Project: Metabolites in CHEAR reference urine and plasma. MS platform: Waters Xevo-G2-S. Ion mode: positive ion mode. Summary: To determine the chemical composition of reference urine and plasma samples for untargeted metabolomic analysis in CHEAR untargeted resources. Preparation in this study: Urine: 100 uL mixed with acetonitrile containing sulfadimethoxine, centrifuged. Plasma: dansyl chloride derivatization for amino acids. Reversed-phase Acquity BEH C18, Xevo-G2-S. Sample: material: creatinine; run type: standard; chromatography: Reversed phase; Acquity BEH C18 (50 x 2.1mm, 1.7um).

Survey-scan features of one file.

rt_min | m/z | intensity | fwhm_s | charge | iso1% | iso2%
3.27 | 88.515 | 3.1e2 | 7 | - | - | -
3.27 | 109.029 | 2.3e2 | 5 | - | - | -
3.27 | 135.991 | 2.3e2 | 13 | - | - | -
3.28 | 90.507 | 6.8e2 | 22 | - | - | -
3.30 | 287.884 | 5.8e2 | 6 | - | - | -
3.30 | 139.974 | 3.0e2 | 5 | - | - | -
3.30 | 142.965 | 2.3e2 | 21 | - | - | -
3.30 | 103.962 | 1.6e2 | 7 | - | - | -
3.32 | 144.978 | 1.0e3 | 17 | - | - | -
3.32 | 138.992 | 6.1e2 | 25 | - | - | -
3.33 | 142.957 | 3.6e2 | 8 | - | - | -
3.33 | 138.138 | 2.6e2 | 6 | - | - | -
3.33 | 184.984 | 1.6e2 | 9 | - | - | -
3.35 | 90.007 | 1.1e3 | 24 | - | - | -
3.35 | 184.991 | 3.4e2 | 17 | - | - | -
3.35 | 171.150 | 1.8e2 | 8 | - | - | -
3.37 | 110.521 | 2.2e3 | 28 | 1 | 11 | -
3.37 | 112.017 | 7.4e2 | 6 | - | - | -
3.37 | 99.011 | 4.1e2 | 10 | - | - | -
3.38 | 172.954 | 6.7e2 | 10 | - | - | -
3.38 | 99.512 | 3.7e2 | 12 | - | - | -
3.38 | 111.520 | 3.6e2 | 13 | - | - | -
3.38 | 279.081 | 3.0e2 | 21 | - | - | -
3.38 | 287.898 | 2.9e2 | 7 | - | - | -
3.38 | 242.302 | 2.3e2 | 10 | - | - | -
3.38 | 241.898 | 1.8e2 | 11 | - | - | -
3.40 | 242.275 | 5.9e2 | 9 | - | - | -
3.40 | 112.012 | 3.7e2 | 5 | - | - | -
3.40 | 109.523 | 2.7e2 | 12 | - | - | -
3.42 | 139.983 | 9.3e2 | 6 | - | - | -
3.42 | 142.105 | 1.8e2 | 8 | - | - | -
3.44 | 241.884 | 6.4e2 | 8 | - | - | -
3.46 | 143.976 | 2.4e2 | 12 | - | - | -
3.46 | 234.958 | 2.2e2 | 12 | - | - | -
3.47 | 183.989 | 5.5e2 | 13 | - | - | -
3.47 | 103.957 | 2.8e2 | 28 | - | - | -
3.49 | 183.986 | 5.2e2 | 23 | - | - | -
3.49 | 90.003 | 4.5e2 | 14 | - | - | -
3.49 | 193.925 | 3.0e2 | 4 | - | - | -
3.51 | 90.012 | 6.0e2 | 8 | - | - | -
